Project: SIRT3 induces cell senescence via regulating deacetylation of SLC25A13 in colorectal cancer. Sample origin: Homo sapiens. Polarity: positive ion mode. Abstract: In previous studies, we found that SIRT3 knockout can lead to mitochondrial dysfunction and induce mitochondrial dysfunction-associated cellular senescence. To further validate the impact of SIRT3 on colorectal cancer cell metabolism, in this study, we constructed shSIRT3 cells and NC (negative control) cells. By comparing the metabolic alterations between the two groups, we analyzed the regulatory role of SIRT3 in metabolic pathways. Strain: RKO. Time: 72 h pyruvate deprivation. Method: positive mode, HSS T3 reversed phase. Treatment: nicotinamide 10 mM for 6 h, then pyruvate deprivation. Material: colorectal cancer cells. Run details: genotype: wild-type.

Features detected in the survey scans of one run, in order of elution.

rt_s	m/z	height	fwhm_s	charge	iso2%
481	466.110	1.1e6	3	-	-
481	335.094	1.1e6	3	-	-
481	469.103	1.0e6	4	-	-
481	239.102	9.8e5	5	-	-
481	204.122	9.7e5	8	-	-
481	359.191	9.6e5	3	-	-
481	375.112	9.2e5	4	-	-
481	346.159	9.0e5	7	-	-
481	430.227	8.9e5	3	-	-
481	150.058	8.5e5	4	-	-
481	150.054	8.4e5	3	-	-
481	499.114	8.3e5	3	-	-
481	285.579	8.3e5	3	-	-
481	397.254	7.8e5	3	-	-
481	491.251	7.3e5	3	-	-
481	389.201	7.0e5	4	-	-
481	347.190	6.5e5	3	-	-
481	165.054	6.2e5	3	-	-
481	494.197	6.2e5	3	-	-
481	357.175	5.6e5	3	-	-
482	132.101	5.4e6	4	-	-
482	253.117	5.3e6	3	-	-
482	384.087	4.2e6	3	-	-
482	166.072	3.4e6	4	-	-
482	350.100	3.0e6	4	-	-
482	86.097	2.9e6	12	-	-
482	472.238	2.7e6	3	-	-
482	164.092	2.5e6	3	-	-
482	314.169	2.5e6	4	-	-
482	212.120	2.4e6	3	-	-
482	375.186	2.1e6	4	-	-
482	207.638	2.1e6	4	-	-
482	330.164	1.7e6	7	-	-
482	373.206	1.7e6	6	-	-
482	398.201	1.3e6	4	-	-
482	329.180	1.3e6	4	-	-
482	399.185	1.3e6	4	-	-
482	376.101	1.1e6	4	-	-
482	189.114	1.1e6	4	-	-
482	199.131	1.1e6	3	-	-
482	218.138	1.1e6	4	-	-
482	236.641	9.8e5	3	-	-
482	385.169	9.2e5	4	-	-
482	400.144	8.6e5	3	-	-
482	458.222	8.2e5	3	-	-
482	317.180	7.9e5	11	-	-
482	342.102	7.7e5	4	-	-
482	249.157	7.0e5	3	-	-
483	294.143	5.2e6	3	-	-
483	122.096	3.6e6	4	-	-
483	267.133	3.5e6	3	-	-
483	614.275	3.5e6	3	-	-
483	220.063	3.0e6	3	-	-
483	151.096	2.6e6	3	-	-
483	215.138	2.3e6	4	-	-
483	568.135	2.0e6	3	-	-
483	334.159	2.0e6	4	-	-
483	311.122	2.0e6	3	-	-
483	367.196	1.8e6	5	-	-
483	247.100	1.8e6	4	2	-
483	173.078	1.7e6	3	-	-
483	276.100	1.7e6	3	-	-
483	238.597	1.6e6	3	-	-
483	296.123	1.5e6	3	-	-
483	357.211	1.2e6	6	-	-
483	241.074	1.1e6	4	-	-
483	290.170	9.6e5	4	-	-
483	346.196	8.8e5	7	-	-
483	407.227	8.1e5	6	-	-
483	318.200	5.8e5	5	-	-
483	438.232	5.3e5	3	-	-
484	434.120	4.4e6	4	-	-
484	208.132	3.7e6	3	-	-
484	378.131	3.2e6	5	-	-
484	281.112	2.7e6	3	-	-
484	283.102	2.5e6	3	-	-
484	563.552	2.3e6	5	2	-
484	362.154	2.3e6	4	-	-
484	172.060	2.3e6	3	-	-
484	343.196	2.0e6	5	-	-
484	270.167	1.6e6	4	-	-
484	390.185	1.3e6	4	-	-
484	188.091	1.3e6	3	-	-
484	667.166	1.1e6	4	-	-
484	281.105	9.9e5	3	-	-
484	99.512	9.1e5	8	-	-
485	250.127	3.9e6	3	-	-
485	186.075	3.7e6	4	-	-
485	283.600	3.6e6	3	-	-
485	204.086	3.0e6	4	-	-
485	304.149	2.8e6	8	-	-
485	280.128	2.5e6	3	-	-
485	485.356	2.4e6	4	-	-
485	408.103	1.8e6	3	-	-
485	394.126	1.7e6	3	-	-
485	259.091	1.4e6	6	-	-
485	138.054	1.1e6	125	-	-
485	154.060	1.1e6	7	-	-
485	274.175	7.1e5	7	-	-
485	354.128	7.0e5	4	-	-
485	139.086	3.5e5	15	-	-
486	121.078	5.0e6	3	-	-
486	84.045	4.7e6	134	-	-
486	243.096	4.6e6	3	-	-
486	79.054	4.1e6	4	-	-
486	384.113	4.1e6	3	-	-
486	184.107	3.3e6	3	-	-
486	221.169	3.2e6	4	-	-
486	378.093	3.2e6	5	-	-
486	119.073	2.8e6	3	-	-
486	344.180	2.7e6	5	-	-
486	316.185	1.9e6	7	-	-
486	279.099	1.8e6	3	-	-
486	102.046	1.8e6	3	-	-
486	304.131	1.8e6	4	-	-
486	449.222	1.8e6	3	-	-
486	348.685	1.6e6	3	-	-
486	108.052	1.5e6	3	-	-
486	215.047	1.1e6	3	-	-
486	168.065	1.1e6	6	-	-
486	283.121	4.4e6	4	-	-
486	256.849	4.3e6	5	3	-
486	249.125	2.9e6	4	-	-
486	483.119	2.8e6	3	-	-
486	144.080	2.2e6	3	-	-
486	281.148	2.2e6	3	-	-
486	96.841	2.1e6	6	-	-
486	384.770	2.1e6	5	2	-
486	192.137	2.1e6	4	-	-
486	105.070	1.8e6	4	-	-
486	336.154	1.8e6	4	-	-
486	328.137	1.6e6	4	-	-
486	319.168	1.1e6	9	-	-
486	279.132	1.1e6	4	-	-
486	360.211	6.1e5	7	-	-
486	601.331	4.9e5	3	-	-
486	293.114	3.7e5	5	-	-
487	312.190	5.0e6	4	-	-
487	330.200	3.4e6	4	-	-
487	585.372	3.4e6	4	-	-
487	267.096	3.3e6	3	-	-
487	358.195	2.3e6	5	-	-
487	242.174	2.2e6	4	3	-
487	166.015	2.0e6	4	-	-
487	120.044	2.0e6	3	-	-
487	268.116	2.0e6	4	-	-
487	475.147	1.4e6	6	-	-
487	493.105	1.2e6	8	-	-
487	238.106	1.2e6	6	-	-
487	300.190	1.1e6	4	-	-
487	229.117	9.8e5	9	-	-
487	288.190	8.8e5	6	-	-
487	481.103	7.9e5	3	-	-
487	230.101	4.8e5	4	-	-
487	362.757	4.1e5	3	-	-
488	292.605	5.4e6	3	-	-
488	709.931	5.1e6	3	-	-
488	710.074	4.9e6	3	-	-
488	280.117	3.4e6	4	-	-
488	828.085	3.1e6	3	-	-
488	621.440	3.1e6	3	-	-
488	360.200	3.0e6	3	-	-
488	263.683	2.7e6	4	-	-
488	621.315	2.4e6	3	-	-
488	827.918	2.2e6	3	2	-
488	258.169	2.1e6	3	-	-
488	227.574	1.9e6	3	-	-
488	279.685	1.7e6	3	-	-
488	187.143	1.7e6	3	-	-
488	258.661	1.7e6	3	-	-
488	710.217	1.6e6	4	-	-
488	346.221	1.4e6	4	-	-
488	361.170	1.4e6	4	-	-
488	710.360	1.3e6	5	-	-
488	621.189	1.2e6	3	2	-
488	221.091	5.9e5	3	-	-
489	706.366	4.9e6	3	-	-
489	296.134	4.8e6	4	-	-
489	706.223	4.8e6	3	-	-
489	243.133	4.7e6	4	-	-
489	617.820	4.7e6	3	-	-
489	705.935	4.2e6	3	-	-
489	194.117	3.7e6	4	-	-
489	706.509	3.4e6	3	-	-
489	217.104	3.2e6	3	-	-
489	618.070	3.1e6	3	-	-
489	116.070	2.4e6	204	-	-
489	705.792	2.4e6	3	-	-
489	823.591	2.3e6	3	3	-
489	201.122	2.1e6	7	-	-
489	288.687	2.0e6	4	-	-
489	823.424	1.5e6	3	3	-
489	236.094	1.3e6	3	-	-
489	288.938	1.2e6	3	-	-
489	434.778	1.2e6	3	-	-
489	369.211	9.3e5	6	-	-
489	495.254	9.2e5	9	-	-
489	252.677	8.9e5	4	-	-
489	401.201	5.1e5	17	-	-
490	184.096	5.3e6	3	-	-
490	394.162	5.0e6	4	-	-
490	461.208	4.6e6	3	-	-
490	618.196	4.2e6	3	-	-
490	617.945	3.8e6	3	-	-
490	112.076	3.3e6	3	-	-
490	348.175	2.6e6	4	-	-
490	557.745	2.4e6	3	2	-
490	271.176	2.4e6	3	-	-
490	100.076	1.8e6	29	-	-
490	618.321	1.5e6	4	-	-
490	758.768	1.2e6	3	-	-
490	98.024	1.2e6	3	-	-
490	258.072	1.1e6	3	-	-
490	315.202	1.0e6	4	-	-
490	136.112	9.5e5	6	-	-
490	212.091	6.4e5	4	-	-
490	156.101	5.5e5	6	-	-
490	275.159	5.5e5	5	-	-
490	130.966	4.7e5	25	-	-
490	148.976	3.7e5	9	-	-
490	111.055	3.4e5	56	-	-
491	323.526	5.2e6	3	3	-
491	253.117	4.5e6	3	-	-
491	146.117	4.4e6	3	-	-
491	413.139	4.3e6	3	-	-
491	376.169	3.5e6	5	-	-
491	390.185	1.8e6	3	-	-
491	280.128	1.5e6	4	-	-
491	332.180	1.3e6	4	-	-
491	294.143	1.2e6	3	-	-
491	334.138	1.1e6	3	-	-
491	83.049	4.6e5	10	-	-
491	154.086	4.1e5	51	-	-
491	304.185	4.0e5	5	-	-
492	292.191	3.5e6	4	2	-
492	343.197	2.9e6	5	-	-
492	441.786	2.5e6	3	-	-
492	388.914	1.6e6	4	3	-
492	412.672	1.2e6	4	-	-
492	620.318	1.2e6	5	-	-
492	306.110	8.5e5	3	-	-
492	366.163	5.7e5	3	-	-
492	188.091	5.4e5	5	-	-
492	126.091	3.7e5	4	-	-
492	142.086	3.6e5	80	-	-
492	371.227	3.5e5	4	-	-
492	239.148	5.2e6	4	1	-
492	295.127	3.2e6	4	-	-
492	280.184	2.7e6	3	3	-
492	402.210	2.5e6	3	-	-
492	292.441	2.3e6	4	-	-
492	599.387	2.3e6	4	1	-
492	454.264	2.2e6	4	-	-
492	261.130	2.1e6	4	-	-
492	267.133	2.0e6	4	-	-
492	256.174	1.8e6	4	-	-
492	262.117	1.4e6	4	-	-
492	384.162	1.2e6	4	-	-
492	316.185	1.1e6	4	-	-
492	387.222	5.2e5	12	-	-
492	112.039	4.6e5	82	-	-
492	132.065	4.1e5	89	-	-
492	338.201	3.8e5	7	-	-
493	82.065	3.6e6	185	-	-
493	76.040	3.2e6	4	-	-
493	222.111	2.4e6	3	-	-
493	424.205	2.0e6	3	-	-
493	344.180	1.6e6	6	-	-
493	88.039	1.6e6	3	-	-
493	376.149	1.1e6	3	-	-
493	285.097	8.5e5	16	-	-
493	415.217	7.5e5	8	-	-
493	277.117	6.4e5	4	-	-
493	129.054	5.4e5	72	-	-
493	367.148	3.9e5	3	-	-
494	328.198	5.2e6	4	3	-
494	326.206	5.2e6	5	1	-
494	170.059	4.1e6	4	-	-
494	409.185	3.9e6	3	1	-
494	278.184	3.5e6	4	-	-
494	218.138	3.4e6	5	-	-
494	130.065	3.3e6	4	-	-
494	170.080	3.0e6	4	-	-
494	160.075	2.6e6	4	-	-
494	337.138	2.4e6	4	-	-
494	143.072	2.3e6	3	-	-
494	206.094	2.2e6	4	-	-
494	117.057	1.9e6	3	-	-
494	262.200	1.9e6	3	-	-
494	115.054	1.5e6	3	-	-
494	314.090	1.2e6	3	-	-
494	176.037	1.2e6	4	-	-
494	317.445	9.6e5	5	-	-
494	422.121	9.2e5	4	-	-
494	281.435	8.3e5	6	-	-
494	216.086	7.0e5	4	-	-
494	473.176	6.9e5	4	-	-
494	410.154	6.8e5	5	-	-
494	352.149	5.7e5	7	-	-
494	427.253	4.1e5	4	-	-
494	420.141	4.0e5	5	-	-
494	292.101	3.7e5	9	-	-
494	364.184	3.6e5	8	-	-
494	323.102	3.6e5	4	-	-
495	505.248	1.9e6	5	-	-
495	383.227	1.9e6	5	1	-
495	176.073	1.8e6	6	-	-
495	244.153	1.5e6	4	-	-
495	292.128	1.4e6	3	-	-
495	222.148	1.4e6	3	-	-
495	510.708	1.2e6	5	2	-
495	305.155	1.1e6	5	-	-
495	317.195	9.6e5	5	-	-
495	172.132	9.0e5	4	-	-
495	140.070	7.8e5	7	-	-
495	244.080	6.7e5	4	-	-
495	449.238	5.3e5	5	-	-
495	110.522	5.0e5	12	-	-
495	359.227	4.4e5	9	-	-
495	567.263	4.4e5	5	-	-
495	244.117	4.1e5	4	-	-
495	422.590	3.8e5	5	-	-
496	295.164	2.8e6	5	-	-
496	283.174	2.0e6	4	-	-
496	320.589	1.2e6	5	-	-
496	274.163	1.2e6	4	-	-
496	306.602	1.1e6	4	-	-
496	328.221	1.1e6	9	-	-
496	304.127	8.2e5	3	-	-
496	299.079	7.2e5	4	-	-
496	338.133	6.2e5	12	-	-
496	242.034	5.8e5	79	-	-
496	345.211	4.8e5	5	-	-
496	138.091	4.6e5	4	-	-
496	123.116	4.5e5	18	-	-
497	335.104	3.0e6	5	-	-
497	433.246	1.9e6	5	-	-
497	699.403	1.6e6	4	-	-
497	276.133	1.3e6	5	-	-
497	342.873	8.1e5	6	3	-
497	161.107	8.0e5	4	-	-
497	208.045	7.5e5	4	-	-
497	288.190	7.5e5	6	-	-
497	372.218	6.6e5	8	-	-
497	302.206	6.1e5	10	-	-
497	192.137	5.2e5	4	-	-
497	146.081	5.1e5	33	-	-
497	180.101	4.2e5	6	-	-
497	277.084	3.5e5	5	-	-
498	265.153	4.9e6	4	1	-
498	320.159	2.2e6	4	-	-
498	249.156	1.4e6	4	-	-
498	334.138	1.4e6	4	-	-
498	275.141	1.1e6	4	-	-
498	197.128	7.2e5	5	-	-
498	150.127	6.4e5	8	-	-
498	471.352	5.2e5	4	-	-
498	229.117	4.6e5	4	-	-
499	320.123	4.1e6	5	1	-
499	296.092	2.7e6	4	2	-
499	344.226	2.1e6	4	-	-
499	155.154	2.1e6	4	-	-
499	346.196	1.9e6	6	-	-
499	289.120	1.3e6	5	-	-
499	275.047	8.8e5	4	-	-
499	309.143	5.9e5	4	-	-
499	115.075	5.6e5	28	-	-
499	236.127	5.6e5	5	-	-
499	172.060	5.1e5	4	-	-
499	297.125	4.5e5	8	-	-
500	332.870	3.4e6	5	3	-
500	389.123	2.8e6	4	2	-
500	233.058	1.0e6	6	-	-
500	272.184	9.5e5	4	-	-
500	498.802	8.6e5	4	2	-
500	385.243	8.0e5	4	-	-
500	446.237	6.8e5	4	-	-
500	378.165	6.0e5	6	-	-
500	408.176	3.5e5	4	-	-
501	130.159	9.9e5	5	-	-
501	329.148	8.0e5	4	-	-
501	263.137	7.2e5	4	-	-
501	360.190	6.5e5	6	-	-
501	338.685	5.8e5	4	-	-
501	321.110	4.0e5	4	-	-
501	476.247	3.8e5	8	-	-
502	388.252	1.1e6	5	-	-
502	304.164	1.1e6	5	1	-
502	259.074	8.1e5	4	-	-
502	464.168	8.0e5	6	-	-
502	143.106	4.1e5	14	-	-
502	206.047	3.6e5	4	-	-
503	279.136	4.5e6	4	-	-
503	149.074	3.3e6	4	-	-
503	301.118	2.0e6	4	-	-
503	261.126	1.7e6	4	-	-
503	102.034	1.2e6	142	-	-
503	262.110	1.1e6	5	-	-
503	178.052	1.1e6	4	-	-
503	229.063	7.7e5	4	-	-
